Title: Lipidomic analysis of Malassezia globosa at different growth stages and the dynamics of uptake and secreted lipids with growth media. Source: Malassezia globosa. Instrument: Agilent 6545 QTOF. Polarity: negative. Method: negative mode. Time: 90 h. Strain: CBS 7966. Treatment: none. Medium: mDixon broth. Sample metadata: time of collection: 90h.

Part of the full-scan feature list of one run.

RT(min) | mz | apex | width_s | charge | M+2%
8.56 | 159.022 | 9.4e2 | 2 | - | -
8.58 | 443.352 | 8.5e2 | 7 | - | -
8.59 | 559.330 | 1.0e3 | 11 | - | -
8.59 | 159.032 | 9.2e2 | 7 | - | -
8.61 | 104.997 | 1.4e3 | 8 | - | -
8.62 | 219.030 | 9.2e2 | 3 | - | -
8.63 | 190.020 | 1.5e3 | 8 | - | -
8.63 | 172.830 | 1.5e3 | 4 | - | -
8.63 | 231.014 | 9.0e2 | 4 | - | -
8.64 | 516.324 | 1.4e3 | 9 | - | -
8.64 | 262.038 | 9.3e2 | 6 | - | -
8.64 | 797.169 | 8.6e2 | 7 | - | -
8.64 | 489.316 | 8.5e2 | 6 | - | -
8.66 | 451.294 | 1.3e3 | 5 | - | -
8.67 | 505.333 | 1.3e3 | 4 | - | -
8.67 | 458.281 | 1.0e3 | 5 | - | -
8.67 | 485.297 | 8.8e2 | 6 | - | -
8.67 | 460.333 | 1.4e3 | 4 | - | -
8.68 | 416.326 | 9.7e2 | 4 | - | -
8.68 | 506.336 | 8.3e2 | 2 | - | -
8.68 | 415.270 | 1.2e3 | 7 | - | -
8.68 | 567.538 | 9.4e2 | 2 | - | -
8.68 | 489.280 | 8.4e2 | 4 | - | -
8.69 | 166.041 | 1.5e3 | 2 | - | -
8.69 | 465.343 | 1.3e3 | 4 | 1 | -
8.69 | 415.323 | 9.2e2 | 4 | - | -
8.69 | 755.177 | 8.6e2 | 3 | 1 | -
8.69 | 109.041 | 1.6e3 | 3 | - | -
8.69 | 337.206 | 1.1e3 | 6 | - | -
8.69 | 725.642 | 9.7e2 | 3 | - | -
8.69 | 709.170 | 8.8e2 | 3 | 1 | -
8.69 | 265.149 | 8.7e2 | 6 | - | -
8.70 | 335.012 | 1.1e3 | 4 | - | -
8.70 | 441.288 | 9.5e2 | 5 | - | -
8.70 | 445.281 | 8.6e2 | 7 | - | -
8.70 | 444.285 | 1.3e3 | 5 | - | -
8.71 | 459.278 | 1.3e3 | 8 | - | -
8.71 | 470.280 | 1.3e3 | 6 | - | -
8.72 | 471.279 | 1.7e3 | 6 | 1 | -
8.73 | 263.036 | 8.6e2 | 4 | - | -
8.73 | 559.331 | 8.7e2 | 8 | - | -
8.75 | 203.033 | 1.1e3 | 3 | - | -
8.75 | 159.022 | 9.3e2 | 10 | - | -
8.77 | 207.010 | 9.0e2 | 4 | - | -
8.77 | 156.015 | 1.3e3 | 9 | - | -
8.77 | 168.836 | 1.2e3 | 6 | - | -
8.77 | 235.023 | 8.3e2 | 2 | - | -
8.78 | 218.032 | 1.4e3 | 2 | - | -
8.78 | 246.027 | 1.1e3 | 7 | - | -
8.78 | 233.009 | 1.9e3 | 8 | - | -
8.78 | 119.025 | 1.0e3 | 2 | - | -
8.79 | 103.002 | 1.5e3 | 4 | - | -
8.79 | 489.317 | 1.1e3 | 8 | - | -
8.79 | 161.004 | 8.5e2 | 6 | - | -
8.80 | 201.023 | 1.5e3 | 9 | - | -
8.80 | 231.013 | 1.2e3 | 3 | - | -
8.80 | 174.024 | 1.4e3 | 7 | - | -
8.80 | 172.830 | 1.3e3 | 8 | - | -
8.82 | 247.024 | 1.2e3 | 9 | - | -
8.82 | 230.014 | 8.4e2 | 8 | - | -
8.83 | 531.318 | 1.2e3 | 3 | - | -
8.83 | 201.055 | 8.6e2 | 3 | - | -
8.83 | 645.513 | 1.8e3 | 4 | - | -
8.84 | 132.924 | 1.6e3 | 7 | - | -
8.85 | 223.029 | 1.9e3 | 4 | - | -
8.85 | 646.515 | 9.6e2 | 5 | - | -
8.85 | 309.281 | 1.9e3 | 4 | - | -
8.85 | 121.041 | 8.6e2 | 3 | - | -
8.87 | 480.362 | 1.5e3 | 5 | - | -
8.87 | 459.329 | 1.4e3 | 5 | - | -
8.87 | 457.299 | 9.2e2 | 8 | - | -
8.87 | 421.228 | 8.7e2 | 3 | - | -
8.87 | 313.080 | 1.7e3 | 4 | - | -
8.87 | 465.342 | 1.0e3 | 4 | - | -
8.88 | 565.380 | 8.4e2 | 5 | - | -
8.88 | 149.008 | 8.3e2 | 4 | - | -
8.88 | 115.920 | 1.8e3 | 5 | - | -
8.88 | 139.007 | 1.6e3 | 4 | - | -
8.88 | 460.332 | 1.1e3 | 5 | - | -
8.89 | 265.149 | 1.4e3 | 2 | - | -
8.90 | 416.326 | 9.0e2 | 3 | - | -
8.90 | 489.323 | 8.9e2 | 3 | - | -
8.91 | 335.012 | 8.5e2 | 6 | - | -
8.92 | 558.332 | 9.8e2 | 5 | - | -
8.92 | 559.329 | 9.0e2 | 21 | - | -
8.92 | 513.328 | 1.0e3 | 4 | - | -
8.93 | 461.311 | 1.1e3 | 7 | - | -
8.94 | 489.314 | 1.1e3 | 5 | - | -
8.94 | 530.320 | 1.1e3 | 18 | - | -
8.95 | 160.010 | 1.2e3 | 5 | - | -
8.95 | 173.011 | 8.5e2 | 10 | - | -
8.96 | 107.025 | 8.4e2 | 13 | - | -
8.99 | 247.025 | 1.4e3 | 10 | - | -
9.00 | 148.008 | 9.0e2 | 2 | - | -
9.00 | 231.014 | 1.1e3 | 7 | - | -
9.00 | 193.011 | 9.8e2 | 1 | - | -
9.01 | 217.035 | 1.1e3 | 5 | - | -
9.01 | 261.043 | 9.2e2 | 2 | - | -
9.02 | 159.022 | 9.5e2 | 3 | - | -
9.02 | 182.989 | 1.7e3 | 7 | - | -
9.03 | 125.900 | 1.6e3 | 4 | - | -
9.04 | 643.497 | 1.1e3 | 4 | - | -
9.04 | 231.012 | 1.0e3 | 5 | - | -
9.05 | 112.007 | 1.6e3 | 3 | - | -
9.05 | 104.997 | 1.5e3 | 5 | - | -
9.05 | 219.049 | 1.0e3 | 7 | - | -
9.06 | 177.016 | 1.2e3 | 3 | - | -
9.06 | 262.038 | 1.1e3 | 4 | - | -
9.07 | 443.349 | 8.5e2 | 2 | - | -
9.07 | 246.065 | 8.4e2 | 7 | - | -
9.08 | 525.454 | 1.8e3 | 4 | 1 | -
9.08 | 247.061 | 8.6e2 | 12 | - | -
9.09 | 274.022 | 8.3e2 | 3 | - | -
9.11 | 710.539 | 1.7e3 | 4 | 1 | -
9.11 | 311.297 | 1.5e3 | 2 | - | -
9.12 | 119.025 | 9.7e2 | 5 | - | -
9.13 | 113.003 | 1.9e3 | 17 | - | -
9.15 | 172.830 | 1.8e3 | 3 | - | -
9.16 | 168.836 | 1.5e3 | 5 | - | -
9.18 | 429.286 | 1.4e3 | 13 | - | -
9.18 | 738.183 | 8.9e2 | 9 | - | -
9.18 | 234.027 | 8.7e2 | 6 | - | -
9.18 | 765.194 | 8.5e2 | 8 | - | -
9.19 | 737.183 | 1.1e3 | 15 | - | -
9.19 | 128.999 | 1.2e3 | 5 | - | -
9.20 | 915.601 | 8.3e2 | 6 | - | -
9.21 | 245.029 | 1.1e3 | 15 | - | -
9.21 | 221.025 | 9.3e2 | 9 | - | -
9.21 | 415.323 | 8.6e2 | 6 | - | -
9.21 | 162.007 | 8.5e2 | 3 | - | -
9.23 | 174.828 | 1.2e3 | 4 | - | -
9.23 | 782.176 | 9.0e2 | 10 | - | -
9.24 | 115.921 | 1.7e3 | 9 | - | -
9.24 | 784.172 | 1.2e3 | 9 | - | -
9.24 | 176.020 | 9.1e2 | 7 | - | -
9.25 | 116.026 | 1.3e3 | 2 | - | -
9.25 | 501.307 | 9.2e2 | 4 | - | -
9.25 | 160.010 | 1.0e3 | 4 | - | -
9.26 | 417.323 | 8.4e2 | 3 | - | -
9.27 | 156.014 | 1.2e3 | 5 | - | -
9.29 | 113.003 | 1.8e3 | 3 | - | -
9.30 | 161.004 | 9.9e2 | 12 | - | -
9.30 | 489.312 | 1.1e3 | 3 | - | -
9.30 | 235.023 | 1.0e3 | 4 | - | -
9.31 | 456.302 | 9.0e2 | 6 | - | -
9.31 | 231.013 | 1.2e3 | 7 | - | -
9.31 | 177.017 | 9.3e2 | 3 | - | -
9.32 | 159.022 | 1.2e3 | 4 | - | -
9.34 | 785.172 | 9.1e2 | 12 | - | -
9.35 | 246.027 | 1.4e3 | 6 | - | -
9.35 | 275.018 | 1.1e3 | 6 | - | -
9.35 | 247.061 | 8.9e2 | 4 | - | -
9.36 | 190.019 | 1.4e3 | 5 | - | -
9.36 | 230.014 | 1.0e3 | 4 | - | -
9.36 | 169.834 | 9.2e2 | 2 | - | -
9.37 | 955.971 | 1.6e3 | 32 | - | -
9.39 | 193.011 | 9.0e2 | 5 | - | -
9.39 | 112.007 | 1.6e3 | 2 | - | -
9.39 | 593.481 | 1.4e3 | 5 | - | -
9.39 | 428.290 | 9.5e2 | 2 | - | -
9.42 | 206.015 | 1.7e3 | 3 | - | -
9.44 | 805.985 | 9.6e2 | 14 | - | -
9.44 | 489.314 | 1.1e3 | 2 | - | -
9.45 | 173.010 | 1.1e3 | 15 | - | -
9.46 | 219.029 | 1.5e3 | 6 | - | -
9.46 | 136.862 | 1.3e3 | 4 | - | -
9.46 | 134.895 | 9.7e2 | 4 | - | -
9.48 | 221.025 | 1.1e3 | 5 | - | -
9.49 | 161.005 | 1.1e3 | 10 | - | -
9.50 | 149.004 | 1.2e3 | 5 | - | -
9.50 | 119.025 | 9.6e2 | 5 | - | -
9.50 | 203.033 | 9.3e2 | 3 | - | -
9.50 | 176.020 | 1.0e3 | 3 | - | -
9.51 | 594.486 | 8.7e2 | 2 | - | -
9.53 | 192.015 | 8.6e2 | 3 | - | -
9.53 | 132.013 | 1.8e3 | 4 | - | -
9.53 | 112.007 | 1.2e3 | 7 | - | -
9.53 | 277.017 | 9.0e2 | 2 | - | -
9.54 | 104.021 | 8.7e2 | 10 | - | -
9.55 | 202.002 | 9.2e2 | 5 | - | -
9.56 | 207.010 | 1.1e3 | 6 | - | -
9.56 | 131.036 | 1.0e3 | 2 | - | -
9.57 | 218.032 | 1.7e3 | 12 | - | -
9.57 | 182.989 | 1.5e3 | 7 | - | -
9.59 | 687.542 | 1.4e3 | 3 | 1 | -
9.59 | 202.999 | 1.0e3 | 3 | - | -
9.60 | 104.997 | 1.3e3 | 5 | - | -
9.61 | 148.008 | 8.7e2 | 5 | - | -
9.62 | 489.318 | 8.7e2 | 8 | - | -
9.62 | 132.021 | 8.5e2 | 1 | - | -
9.65 | 142.925 | 8.8e2 | 17 | - | -
9.65 | 221.009 | 8.6e2 | 3 | - | -
9.67 | 871.187 | 1.1e3 | 6 | - | -
9.67 | 159.021 | 8.4e2 | 2 | - | -
9.68 | 593.481 | 1.6e3 | 8 | - | -
9.68 | 189.023 | 8.6e2 | 4 | - | -
9.70 | 103.002 | 1.8e3 | 10 | - | -
9.70 | 218.015 | 1.0e3 | 3 | - | -
9.70 | 165.041 | 9.3e2 | 6 | - | -
9.70 | 326.189 | 8.6e2 | 10 | - | -
9.70 | 102.006 | 9.8e2 | 5 | - | -
9.70 | 247.062 | 8.8e2 | 9 | - | -
9.71 | 239.060 | 1.3e3 | 3 | - | -
9.71 | 145.017 | 8.9e2 | 3 | - | -
9.72 | 489.315 | 9.5e2 | 7 | - | -
9.72 | 712.554 | 1.8e3 | 4 | 1 | -
9.72 | 193.011 | 1.1e3 | 3 | - | -
9.74 | 148.008 | 1.2e3 | 6 | - | -
9.75 | 109.041 | 1.4e3 | 3 | - | -
9.75 | 143.902 | 1.7e3 | 7 | - | -
9.75 | 263.035 | 9.2e2 | 11 | - | -
9.76 | 203.035 | 8.5e2 | 7 | - | -
9.77 | 983.991 | 9.7e2 | 8 | - | -
9.79 | 173.028 | 8.5e2 | 4 | - | -
9.79 | 174.024 | 1.7e3 | 8 | - | -
9.80 | 957.969 | 8.4e2 | 27 | - | -
9.81 | 173.010 | 1.1e3 | 6 | - | -
9.82 | 247.025 | 1.5e3 | 31 | - | -
9.82 | 189.023 | 9.0e2 | 5 | - | -
9.82 | 202.999 | 8.9e2 | 2 | - | -
9.83 | 407.297 | 8.3e2 | 5 | - | -
9.84 | 489.317 | 9.2e2 | 9 | - | -
9.84 | 104.020 | 8.4e2 | 2 | - | -
9.87 | 129.003 | 1.2e3 | 2 | - | -
9.87 | 116.025 | 1.1e3 | 4 | - | -
9.88 | 234.026 | 1.3e3 | 2 | - | -
9.90 | 177.002 | 8.9e2 | 7 | - | -
9.91 | 461.310 | 8.4e2 | 9 | - | -
9.91 | 201.056 | 8.3e2 | 4 | - | -
9.91 | 688.545 | 1.0e3 | 5 | - | -
9.93 | 139.007 | 1.1e3 | 12 | - | -
9.94 | 220.027 | 1.0e3 | 16 | - | -
9.95 | 218.014 | 8.7e2 | 4 | - | -
9.95 | 221.009 | 8.4e2 | 4 | - | -
9.95 | 174.024 | 1.8e3 | 7 | - | -
9.96 | 189.021 | 9.7e2 | 5 | - | -
9.96 | 261.043 | 8.3e2 | 11 | - | -
9.97 | 219.049 | 1.2e3 | 8 | - | -
9.97 | 231.014 | 9.5e2 | 8 | - | -
9.97 | 119.026 | 9.4e2 | 4 | - | -
9.97 | 132.013 | 1.7e3 | 6 | - | -
9.97 | 247.025 | 1.3e3 | 18 | - | -
10.02 | 247.022 | 1.1e3 | 3 | - | -
10.04 | 160.009 | 1.2e3 | 2 | - | -
10.05 | 202.998 | 1.1e3 | 2 | - | -
10.07 | 139.007 | 1.1e3 | 2 | - | -
10.10 | 245.030 | 1.1e3 | 4 | - | -
10.10 | 174.828 | 9.1e2 | 2 | - | -
10.10 | 417.323 | 1.2e3 | 3 | - | -
10.11 | 104.021 | 1.3e3 | 4 | - | -
10.12 | 235.024 | 1.4e3 | 3 | - | -
10.12 | 231.017 | 8.6e2 | 2 | - | -
10.13 | 104.997 | 1.5e3 | 4 | - | -
10.13 | 673.543 | 1.3e3 | 4 | - | -
10.13 | 231.012 | 1.0e3 | 4 | - | -
10.14 | 674.547 | 1.3e3 | 3 | - | -
10.15 | 217.035 | 1.0e3 | 1 | - | -
10.15 | 233.028 | 9.2e2 | 4 | - | -
10.17 | 471.383 | 8.4e2 | 19 | - | -
10.18 | 293.179 | 1.3e3 | 3 | - | -
10.18 | 159.021 | 8.8e2 | 5 | - | -
10.19 | 161.005 | 1.2e3 | 7 | - | -
10.20 | 185.011 | 9.0e2 | 2 | - | -
10.22 | 247.061 | 9.9e2 | 13 | - | -
10.23 | 220.030 | 9.5e2 | 3 | - | -
10.23 | 311.296 | 9.1e2 | 5 | - | -
10.25 | 284.269 | 8.5e2 | 9 | - | -
10.26 | 112.006 | 1.6e3 | 2 | - | -
10.30 | 218.928 | 1.3e3 | 3 | - | -
10.30 | 173.027 | 8.6e2 | 9 | - | -
10.32 | 739.515 | 1.1e3 | 5 | - | -
10.32 | 335.013 | 9.2e2 | 8 | - | -
10.33 | 218.031 | 1.6e3 | 14 | - | -
10.33 | 177.016 | 1.3e3 | 4 | - | -
10.33 | 159.021 | 1.1e3 | 10 | - | -
10.33 | 175.873 | 1.1e3 | 4 | - | -
10.34 | 489.315 | 1.5e3 | 9 | - | -
10.34 | 460.314 | 8.7e2 | 5 | - | -
10.35 | 128.999 | 1.1e3 | 3 | - | -
10.35 | 115.020 | 1.0e3 | 2 | - | -
10.35 | 230.014 | 1.2e3 | 3 | - | -
10.36 | 107.025 | 1.1e3 | 15 | - | -
10.38 | 109.041 | 1.1e3 | 10 | - | -
10.38 | 207.011 | 9.8e2 | 17 | - | -
10.40 | 485.316 | 1.3e3 | 3 | - | -
10.40 | 701.587 | 1.3e3 | 6 | 1 | -
10.40 | 160.009 | 9.6e2 | 3 | - | -
10.42 | 275.019 | 1.1e3 | 3 | - | -
10.42 | 158.026 | 8.4e2 | 12 | - | -
10.44 | 461.313 | 1.1e3 | 1 | - | -
10.44 | 104.020 | 8.7e2 | 7 | - | -
10.45 | 161.004 | 1.0e3 | 6 | - | -
10.45 | 220.029 | 1.3e3 | 2 | - | -
10.45 | 278.033 | 1.1e3 | 5 | - | -
10.46 | 983.993 | 9.9e2 | 7 | - | -
10.48 | 206.015 | 1.2e3 | 20 | - | -
10.48 | 159.024 | 9.3e2 | 2 | - | -
10.48 | 134.895 | 9.2e2 | 2 | - | -
10.49 | 103.002 | 1.8e3 | 7 | - | -
10.51 | 277.015 | 8.8e2 | 3 | - | -
10.52 | 231.013 | 1.3e3 | 5 | - | -
10.52 | 173.011 | 1.2e3 | 4 | - | -
10.52 | 148.008 | 8.8e2 | 14 | - | -
10.53 | 202.998 | 1.2e3 | 3 | - | -
10.54 | 203.036 | 8.9e2 | 3 | - | -
10.55 | 811.202 | 1.7e3 | 10 | 1 | 66
10.55 | 177.001 | 1.0e3 | 5 | - | -
10.55 | 123.902 | 1.9e3 | 3 | - | -
10.55 | 856.194 | 1.0e3 | 10 | - | -
10.55 | 200.026 | 8.8e2 | 3 | - | -
10.56 | 859.190 | 1.3e3 | 10 | 1 | -
10.56 | 230.012 | 8.5e2 | 3 | - | -
10.56 | 885.202 | 9.4e2 | 6 | 1 | 76
10.59 | 247.023 | 1.3e3 | 3 | - | -
10.61 | 245.029 | 1.1e3 | 8 | - | -
10.64 | 221.025 | 1.1e3 | 5 | - | -
10.65 | 182.988 | 1.9e3 | 1 | - | -
10.65 | 128.999 | 1.4e3 | 3 | - | -
10.66 | 161.004 | 1.1e3 | 2 | - | -
10.67 | 489.315 | 1.5e3 | 18 | - | -
10.68 | 558.332 | 9.2e2 | 6 | - | -
10.69 | 173.027 | 8.9e2 | 5 | - | -
10.71 | 651.501 | 1.5e3 | 5 | 1 | 23
10.71 | 231.015 | 9.5e2 | 3 | - | -
10.72 | 139.007 | 9.7e2 | 6 | - | -
10.72 | 145.897 | 9.1e2 | 2 | - | -
10.73 | 245.028 | 9.4e2 | 2 | - | -
10.73 | 177.004 | 8.6e2 | 5 | - | -
10.73 | 247.062 | 8.5e2 | 10 | - | -
10.73 | 517.320 | 8.8e2 | 9 | - | -
10.74 | 177.016 | 9.5e2 | 7 | - | -
10.76 | 218.032 | 1.3e3 | 6 | - | -
10.79 | 957.968 | 1.0e3 | 5 | - | -
10.82 | 114.936 | 9.3e2 | 8 | - | -
10.82 | 104.021 | 9.1e2 | 3 | - | -
10.82 | 159.020 | 8.9e2 | 2 | - | -
10.84 | 230.014 | 1.1e3 | 3 | - | -
10.84 | 223.026 | 8.5e2 | 2 | - | -
10.85 | 104.001 | 9.9e2 | 4 | - | -
10.87 | 945.206 | 9.7e2 | 7 | 1 | 66
10.88 | 577.486 | 1.4e3 | 8 | - | -
10.88 | 165.041 | 9.2e2 | 5 | - | -
10.88 | 461.310 | 1.0e3 | 5 | - | -
10.88 | 185.010 | 8.7e2 | 8 | - | -
10.89 | 177.016 | 9.1e2 | 3 | - | -
10.89 | 239.060 | 1.3e3 | 7 | - | -
10.89 | 245.029 | 9.8e2 | 3 | - | -
10.89 | 174.829 | 8.9e2 | 5 | - | -
10.91 | 125.900 | 1.4e3 | 5 | - | -
10.91 | 578.490 | 9.9e2 | 6 | - | -
10.91 | 551.471 | 1.1e3 | 7 | - | -
10.91 | 246.065 | 9.6e2 | 6 | - | -
10.92 | 159.022 | 9.9e2 | 3 | - | -
10.92 | 558.331 | 8.9e2 | 5 | - | -
10.93 | 173.010 | 1.1e3 | 8 | - | -
10.93 | 221.009 | 1.1e3 | 4 | - | -
10.94 | 168.836 | 1.1e3 | 10 | - | -
10.94 | 223.028 | 1.1e3 | 7 | - | -
10.94 | 220.027 | 9.3e2 | 4 | - | -
10.94 | 275.020 | 9.1e2 | 6 | - | -
10.96 | 132.923 | 1.2e3 | 3 | - | -
10.96 | 231.014 | 1.2e3 | 4 | - | -
10.97 | 221.024 | 1.2e3 | 2 | - | -
11.03 | 202.999 | 9.6e2 | 6 | - | -
11.03 | 192.014 | 8.3e2 | 3 | - | -
11.04 | 128.002 | 1.1e3 | 8 | - | -
11.04 | 160.008 | 1.0e3 | 2 | - | -
11.04 | 337.207 | 1.0e3 | 5 | - | -
11.05 | 132.923 | 1.4e3 | 2 | - | -
11.05 | 161.004 | 9.0e2 | 10 | - | -
11.06 | 217.035 | 1.1e3 | 2 | - | -
11.06 | 149.005 | 1.5e3 | 3 | - | -
11.06 | 112.007 | 1.4e3 | 3 | - | -
11.06 | 159.020 | 1.1e3 | 9 | - | -
11.09 | 189.022 | 1.0e3 | 3 | - | -
11.09 | 119.025 | 8.8e2 | 4 | - | -
11.09 | 139.007 | 9.7e2 | 5 | - | -
11.10 | 275.019 | 8.4e2 | 6 | - | -
11.10 | 233.030 | 1.1e3 | 2 | - | -
11.11 | 146.012 | 1.5e3 | 3 | - | -
11.11 | 255.234 | 1.1e3 | 2 | - | -
11.12 | 231.012 | 1.0e3 | 7 | - | -
11.12 | 107.026 | 1.1e3 | 2 | - | -
11.12 | 262.039 | 1.0e3 | 5 | - | -
11.13 | 128.999 | 1.4e3 | 10 | - | -
11.13 | 207.010 | 1.2e3 | 3 | - | -
11.14 | 134.895 | 9.1e2 | 11 | - | -
11.17 | 223.027 | 8.4e2 | 2 | - | -
11.19 | 176.021 | 1.0e3 | 2 | - | -
11.20 | 489.319 | 1.0e3 | 4 | - | -
11.22 | 174.025 | 1.5e3 | 4 | - | -
11.22 | 517.321 | 8.4e2 | 4 | - | -
11.22 | 566.445 | 1.1e3 | 3 | - | -
11.23 | 805.985 | 8.3e2 | 11 | - | -
11.24 | 235.024 | 1.4e3 | 2 | - | -
11.25 | 177.017 | 8.4e2 | 1 | - | -
11.26 | 193.012 | 8.5e2 | 7 | - | -
11.27 | 489.315 | 1.6e3 | 9 | - | -
11.28 | 219.011 | 9.8e2 | 5 | - | -
11.29 | 105.017 | 1.6e3 | 5 | - | -
